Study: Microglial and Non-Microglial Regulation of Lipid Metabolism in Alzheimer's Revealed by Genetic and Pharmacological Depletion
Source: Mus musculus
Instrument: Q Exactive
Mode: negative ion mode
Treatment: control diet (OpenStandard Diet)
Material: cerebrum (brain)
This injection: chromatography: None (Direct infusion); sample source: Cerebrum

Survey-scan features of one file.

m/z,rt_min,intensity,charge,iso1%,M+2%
623.571,2.34,8.2e4,-,-,-
800.542,2.34,6.3e4,-,-,-
783.436,2.34,6.0e4,-,-,-
874.605,2.34,5.8e4,-,-,-
861.592,2.34,5.2e4,-,-,-
587.550,2.34,5.2e4,-,-,-
795.516,2.34,5.1e4,-,-,-
790.478,2.34,4.7e4,-,-,-
812.578,2.34,3.8e4,-,-,-
834.570,2.36,1.1e5,-,-,-
639.461,2.36,5.1e4,-,-,-
791.937,2.36,9.4e4,-,-,-
583.471,2.36,6.6e4,-,-,-
817.933,2.36,6.4e4,-,-,-
780.526,2.38,1.3e5,1,65,-
908.922,2.39,2.3e5,1,41,-
891.641,2.39,2.2e5,-,-,-
859.521,2.39,2.1e5,-,-,-
905.619,2.39,1.7e5,-,-,-
584.950,2.39,1.4e5,-,-,-
728.557,2.39,1.4e5,-,-,-
720.857,2.39,1.3e5,-,-,-
624.952,2.39,1.2e5,-,-,-
713.994,2.39,9.7e4,-,-,-
776.557,2.39,9.4e4,-,-,-
565.518,2.39,9.4e4,-,-,-
557.334,2.39,9.1e4,-,-,-
776.435,2.39,8.7e4,-,-,-
568.438,2.39,8.2e4,-,-,-
876.621,2.39,7.4e4,-,-,-
807.548,2.39,7.2e4,-,-,-
787.394,2.39,6.6e4,-,-,-
893.619,2.39,6.2e4,-,-,-
586.495,2.39,6.0e4,-,-,-
822.540,2.39,5.7e4,-,-,-
862.556,2.39,5.4e4,-,-,-
902.637,2.39,5.4e4,-,-,-
796.511,2.39,4.7e4,-,-,-
907.635,2.40,1.5e5,1,33,-
675.485,2.40,3.5e4,-,-,-
592.479,2.43,3.5e4,-,-,-
749.492,2.43,1.6e5,-,-,-
790.937,2.43,1.2e5,-,-,-
747.978,2.43,9.5e4,-,-,-
678.463,2.43,8.7e4,-,-,-
758.530,2.43,6.7e4,-,-,-
838.539,2.43,6.5e4,-,-,-
774.526,2.43,5.9e4,-,-,-
913.579,2.43,5.8e4,-,-,-
852.573,2.43,5.7e4,-,-,-
664.426,2.43,5.5e4,-,-,-
919.835,2.43,5.3e4,-,-,-
734.939,2.43,5.0e4,-,-,-
968.844,2.43,4.7e4,-,-,-
783.435,2.43,3.6e4,-,-,-
794.545,2.44,1.4e5,-,-,-
735.476,2.44,1.0e5,-,-,-
795.442,2.44,1.0e5,-,-,-
821.514,2.44,9.7e4,-,-,-
723.514,2.44,8.6e4,-,-,-
713.492,2.44,7.5e4,-,-,-
874.605,2.44,7.2e4,-,-,-
809.431,2.44,5.6e4,-,-,-
824.660,2.44,5.5e4,-,-,-
675.398,2.44,5.5e4,-,-,-
943.425,2.44,5.1e4,-,-,-
759.438,2.44,3.8e4,-,-,-
813.446,2.44,3.2e4,-,-,-
621.449,2.46,2.9e4,-,-,-
795.571,2.49,2.8e4,-,-,-
775.933,2.49,2.7e5,-,-,-
909.547,2.49,2.1e5,1,52,-
806.495,2.49,1.9e5,-,-,-
598.359,2.49,1.8e5,-,-,-
773.530,2.49,1.6e5,-,-,-
709.368,2.49,1.6e5,1,46,-
749.492,2.49,1.5e5,-,-,-
817.577,2.49,1.3e5,-,-,-
769.500,2.49,1.3e5,-,-,-
786.391,2.49,1.3e5,-,-,-
710.431,2.49,1.2e5,-,-,-
886.604,2.49,1.2e5,-,-,-
798.535,2.49,1.2e5,-,-,-
997.824,2.49,1.1e5,-,-,-
718.464,2.49,1.1e5,-,-,-
727.545,2.49,1.1e5,-,-,-
749.530,2.49,1.0e5,-,-,-
565.518,2.49,1.0e5,-,-,-
942.805,2.49,1.0e5,1,39,-
742.537,2.49,1.0e5,-,-,-
792.542,2.49,9.7e4,-,-,-
676.946,2.49,9.3e4,-,-,-
716.520,2.49,9.0e4,-,-,-
685.542,2.49,7.9e4,-,-,-
809.550,2.49,7.8e4,-,-,-
841.499,2.49,7.5e4,-,-,-
981.842,2.49,7.1e4,-,-,-
937.805,2.49,7.0e4,-,-,-
777.510,2.49,6.7e4,-,-,-
870.620,2.49,5.7e4,-,-,-
723.514,2.49,5.7e4,-,-,-
617.329,2.49,5.4e4,-,-,-
803.561,2.49,5.3e4,-,-,-
789.528,2.49,5.1e4,-,-,-
563.119,2.49,5.1e4,-,-,-
818.531,2.49,4.8e4,-,-,-
977.784,2.49,4.7e4,-,-,-
618.447,2.49,4.6e4,-,-,-
589.460,2.49,4.5e4,-,-,-
759.535,2.49,4.3e4,-,-,-
758.495,2.49,4.1e4,-,-,-
784.936,2.49,3.6e4,-,-,-
875.926,2.50,2.3e5,-,-,-
759.938,2.50,2.0e5,-,-,-
659.548,2.50,1.6e5,-,-,-
942.923,2.50,1.5e5,-,-,-
991.915,2.50,1.2e5,-,-,-
860.589,2.50,1.2e5,-,-,-
789.476,2.50,1.1e5,-,-,-
600.510,2.50,1.0e5,-,-,-
776.556,2.50,9.9e4,-,-,-
739.169,2.50,8.2e4,-,-,-
934.941,2.50,6.2e4,-,-,-
585.487,2.50,6.1e4,-,-,-
559.471,2.50,6.0e4,-,-,-
933.920,2.50,5.9e4,-,-,-
704.194,2.50,5.7e4,-,-,-
718.401,2.50,5.1e4,-,-,-
835.487,2.50,4.8e4,-,-,-
993.422,2.50,4.8e4,-,-,-
796.445,2.50,4.3e4,-,-,-
812.579,2.50,3.6e4,-,-,-
768.955,2.50,3.6e4,-,-,-
840.933,2.50,3.5e4,-,-,-
777.361,2.50,3.3e4,-,-,-
729.561,2.53,4.0e4,-,-,-
819.488,2.53,3.6e4,-,-,-
817.933,2.55,4.9e4,-,-,-
812.542,2.56,2.2e5,-,-,-
620.417,2.56,2.0e5,-,-,-
808.512,2.56,1.6e5,-,-,-
760.483,2.56,9.6e4,2,88,-
726.439,2.56,8.3e4,-,-,-
867.929,2.56,7.1e4,-,-,-
855.499,2.56,7.1e4,-,-,-
713.993,2.56,7.0e4,-,-,-
850.521,2.56,7.0e4,-,-,-
776.939,2.56,6.4e4,-,-,-
787.395,2.56,6.3e4,-,-,-
786.563,2.56,5.9e4,-,-,-
876.933,2.56,5.6e4,-,-,-
585.311,2.56,5.3e4,-,-,-
860.542,2.56,5.2e4,-,-,-
700.414,2.56,4.2e4,-,-,-
587.344,2.56,4.2e4,-,-,-
830.590,2.56,3.7e4,-,-,-
881.516,2.56,2.2e5,-,-,-
578.273,2.56,2.0e5,-,-,-
695.476,2.56,1.3e5,-,-,-
792.542,2.56,1.1e5,-,-,-
735.476,2.56,1.1e5,2,102,-
633.331,2.56,1.1e5,1,52,-
676.441,2.56,9.3e4,-,-,-
860.589,2.56,8.7e4,-,-,-
608.283,2.56,8.1e4,-,-,-
580.270,2.56,7.8e4,-,-,-
795.548,2.56,7.5e4,-,-,-
746.485,2.56,6.2e4,-,-,-
914.531,2.56,6.1e4,-,-,-
586.495,2.56,5.9e4,-,-,-
758.531,2.56,5.9e4,-,-,-
784.986,2.56,5.8e4,-,-,-
675.398,2.56,5.7e4,-,-,-
845.607,2.56,4.9e4,-,-,-
846.525,2.56,4.8e4,-,-,-
871.531,2.56,4.6e4,-,-,-
804.573,2.56,4.0e4,-,-,-
667.942,2.57,1.1e5,-,-,-
737.994,2.57,1.1e5,-,-,-
793.435,2.57,9.5e4,-,-,-
723.978,2.57,7.6e4,-,-,-
760.946,2.57,7.4e4,-,-,-
700.498,2.57,6.6e4,-,-,-
605.455,2.57,4.7e4,-,-,-
740.940,2.57,3.7e4,-,-,-
834.567,2.60,5.8e4,-,-,-
890.635,2.61,2.6e5,1,63,-
948.839,2.61,2.2e5,1,22,-
761.491,2.61,1.6e5,-,-,-
751.545,2.61,1.5e5,-,-,-
905.619,2.61,1.4e5,-,-,-
748.986,2.61,1.3e5,-,-,-
736.484,2.61,1.2e5,-,-,-
665.438,2.61,1.2e5,-,-,-
938.830,2.61,1.2e5,-,-,-
728.376,2.61,1.1e5,-,-,-
776.557,2.61,1.1e5,1,77,-
575.945,2.61,1.1e5,-,-,-
862.605,2.61,1.1e5,-,-,-
747.477,2.61,1.0e5,2,92,-
729.455,2.61,1.0e5,-,-,-
713.492,2.61,9.0e4,-,-,-
957.128,2.61,8.3e4,-,-,-
721.499,2.61,8.3e4,-,-,-
844.605,2.61,8.0e4,-,-,-
727.001,2.61,7.9e4,2,105,-
937.805,2.61,7.5e4,1,68,-
716.521,2.61,7.4e4,-,-,-
599.362,2.61,7.2e4,-,-,-
747.496,2.61,6.6e4,-,-,-
861.592,2.61,6.6e4,-,-,-
567.533,2.61,6.3e4,-,-,-
907.531,2.61,5.9e4,-,-,-
601.360,2.61,4.7e4,-,-,-
816.856,2.61,4.5e4,-,-,-
565.345,2.61,3.8e4,-,-,-
564.534,2.62,2.1e5,1,43,-
913.528,2.62,1.4e5,-,-,-
826.938,2.62,1.4e5,-,-,-
941.918,2.62,1.1e5,-,-,-
806.546,2.62,1.1e5,-,-,-
726.943,2.62,1.0e5,-,-,-
553.279,2.62,9.3e4,-,-,-
744.552,2.62,8.8e4,-,-,-
983.810,2.62,8.6e4,1,70,-
876.428,2.62,8.1e4,-,-,-
826.432,2.62,7.8e4,-,-,-
557.334,2.62,6.9e4,-,-,-
617.329,2.62,6.8e4,-,-,-
614.463,2.62,6.1e4,-,-,-
733.484,2.62,5.8e4,-,-,-
587.502,2.62,5.6e4,-,-,-
913.579,2.62,5.2e4,-,-,-
759.254,2.62,5.1e4,-,-,-
809.430,2.62,5.0e4,-,-,-
718.401,2.62,4.6e4,-,-,-
719.397,2.62,4.6e4,-,-,-
880.569,2.62,4.2e4,-,-,-
586.322,2.62,4.1e4,-,-,-
723.495,2.63,2.7e5,1,34,-
992.921,2.63,2.6e5,1,27,-
688.390,2.63,2.6e5,-,-,-
918.832,2.63,2.5e5,-,-,-
906.632,2.63,2.4e5,1,58,-
943.538,2.63,2.4e5,-,-,-
849.545,2.63,2.3e5,-,-,-
759.464,2.63,2.2e5,1,55,-
748.522,2.63,2.2e5,1,49,-
888.556,2.63,2.0e5,-,-,-
832.547,2.63,2.0e5,-,-,-
863.563,2.63,2.0e5,1,53,-
926.931,2.63,1.9e5,-,-,-
749.994,2.63,1.8e5,2,82,-
916.849,2.63,1.8e5,-,-,-
721.335,2.63,1.7e5,1,38,-
973.548,2.63,1.7e5,1,47,-
738.501,2.63,1.7e5,2,75,-
651.133,2.63,1.6e5,-,-,-
975.919,2.63,1.6e5,-,-,-
650.401,2.63,1.6e5,-,-,-
814.559,2.63,1.5e5,1,57,-
772.526,2.63,1.5e5,-,-,-
703.192,2.63,1.4e5,1,41,-
782.432,2.63,1.4e5,1,45,-
625.942,2.63,1.4e5,-,-,-
581.513,2.63,1.4e5,1,43,-
917.486,2.63,1.4e5,-,-,-
886.604,2.63,1.3e5,-,-,-
808.568,2.63,1.3e5,1,65,-
557.309,2.63,1.3e5,-,-,-
663.422,2.63,1.3e5,1,45,-
882.847,2.63,1.3e5,-,-,-
699.494,2.63,1.2e5,-,-,-
842.588,2.63,1.2e5,3,166,-
813.547,2.63,1.1e5,-,-,-
644.385,2.63,1.1e5,-,-,-
617.945,2.63,1.1e5,-,-,-
834.485,2.63,1.1e5,-,-,-
567.272,2.63,1.1e5,-,-,-
807.499,2.63,1.0e5,-,-,-
860.939,2.63,9.5e4,-,-,-
794.567,2.63,9.3e4,1,53,-
639.461,2.63,9.2e4,-,-,-
564.278,2.63,9.2e4,1,47,-
700.525,2.63,9.1e4,-,-,-
655.550,2.63,8.8e4,-,-,-
772.484,2.63,8.6e4,2,98,-
995.124,2.63,8.5e4,-,-,-
812.443,2.63,8.4e4,-,-,-
733.413,2.63,8.3e4,-,-,-
767.936,2.63,8.3e4,-,-,-
750.480,2.63,8.2e4,-,-,-
599.319,2.63,8.0e4,-,-,-
776.435,2.63,8.0e4,-,-,-
571.350,2.63,7.6e4,-,-,-
725.993,2.63,7.4e4,2,134,-
730.546,2.63,6.9e4,-,-,-
826.677,2.63,6.6e4,-,-,-
623.466,2.63,6.6e4,-,-,-
613.301,2.63,6.6e4,-,-,-
988.841,2.63,6.5e4,-,-,-
734.969,2.63,6.5e4,-,-,-
824.659,2.63,6.4e4,-,-,-
562.518,2.63,6.3e4,-,-,-
658.948,2.63,6.2e4,-,-,-
589.460,2.63,6.2e4,-,-,-
592.479,2.63,6.2e4,-,-,-
893.428,2.63,6.2e4,-,-,-
593.492,2.63,6.1e4,-,-,-
655.308,2.63,5.9e4,-,-,-
785.551,2.63,5.9e4,-,-,-
723.514,2.63,5.8e4,-,-,-
571.288,2.63,5.7e4,-,-,-
643.289,2.63,5.6e4,-,-,-
800.931,2.63,5.5e4,-,-,-
580.337,2.63,5.3e4,-,-,-
575.466,2.63,5.1e4,-,-,-
729.561,2.63,5.1e4,-,-,-
686.855,2.63,4.9e4,-,-,-
777.361,2.63,4.8e4,-,-,-
795.515,2.63,4.6e4,-,-,-
945.544,2.63,4.2e4,-,-,-
796.511,2.63,4.0e4,-,-,-
709.438,2.63,2.6e5,-,-,-
684.539,2.63,2.0e5,1,46,-
626.949,2.63,1.6e5,-,-,-
794.545,2.63,1.6e5,-,-,-
659.548,2.63,1.5e5,-,-,-
941.802,2.63,1.4e5,1,81,-
972.832,2.63,1.4e5,-,-,-
679.358,2.63,1.1e5,-,-,-
728.009,2.63,1.0e5,-,-,-
802.557,2.63,9.7e4,-,-,-
611.094,2.63,9.5e4,-,-,-
703.299,2.63,8.9e4,-,-,-
808.665,2.63,8.9e4,-,-,-
704.406,2.63,8.2e4,-,-,-
795.442,2.63,8.1e4,-,-,-
861.547,2.63,8.0e4,1,57,-
821.515,2.63,7.8e4,-,-,-
825.453,2.63,7.7e4,-,-,-
970.936,2.63,7.1e4,-,-,-
863.609,2.63,6.6e4,-,-,-
856.508,2.63,6.3e4,-,-,-
909.424,2.63,6.2e4,2,132,-
751.503,2.63,6.2e4,-,-,-
685.515,2.63,5.8e4,-,-,-
662.338,2.63,5.7e4,-,-,-
713.994,2.63,5.6e4,-,-,-
874.928,2.63,5.5e4,-,-,-
759.978,2.63,5.5e4,-,-,-
711.436,2.63,5.4e4,-,-,-
588.322,2.63,5.0e4,-,-,-
992.417,2.63,4.9e4,-,-,-
594.289,2.63,4.8e4,-,-,-
621.450,2.63,4.4e4,-,-,-
947.497,2.63,3.9e4,-,-,-
834.582,2.64,2.6e5,1,62,-
861.232,2.64,1.3e5,1,61,-
997.825,2.64,1.2e5,1,68,-
754.573,2.64,1.0e5,-,-,-
799.647,2.64,6.1e4,-,-,-
809.612,2.64,5.9e4,-,-,-
587.550,2.64,5.3e4,-,-,-
818.587,2.64,5.0e4,-,-,-
889.481,2.64,4.9e4,-,-,-
905.827,2.69,6.2e4,-,-,-
592.947,2.70,2.5e5,-,-,-
888.479,2.70,2.2e5,-,-,-
859.521,2.70,2.2e5,-,-,-
745.484,2.70,2.0e5,-,-,-
944.541,2.70,1.7e5,-,-,-
801.403,2.70,1.7e5,1,45,-
808.547,2.70,1.6e5,-,-,-
866.502,2.70,1.5e5,-,-,-
727.546,2.70,1.4e5,-,-,-
695.463,2.70,1.1e5,1,33,-
604.324,2.70,1.1e5,-,-,-
591.476,2.70,1.1e5,-,-,-
805.519,2.70,1.0e5,-,-,-
678.403,2.70,1.0e5,-,-,-
623.466,2.70,9.6e4,-,-,-
798.644,2.70,9.2e4,-,-,-
876.586,2.70,7.9e4,-,-,-
722.339,2.70,7.6e4,-,-,-
655.309,2.70,6.9e4,-,-,-
607.471,2.70,6.7e4,-,-,-
835.488,2.70,6.6e4,-,-,-
599.362,2.70,6.5e4,-,-,-
613.301,2.70,5.0e4,-,-,-
700.415,2.70,5.0e4,-,-,-
741.941,2.70,4.9e4,-,-,-
647.464,2.70,4.9e4,-,-,-
777.362,2.70,4.8e4,-,-,-
637.446,2.70,4.4e4,-,-,-
730.458,2.70,4.3e4,-,-,-
974.829,2.70,4.3e4,-,-,-
722.468,2.70,4.3e4,-,-,-
818.533,2.70,4.1e4,-,-,-
836.576,2.70,4.0e4,-,-,-
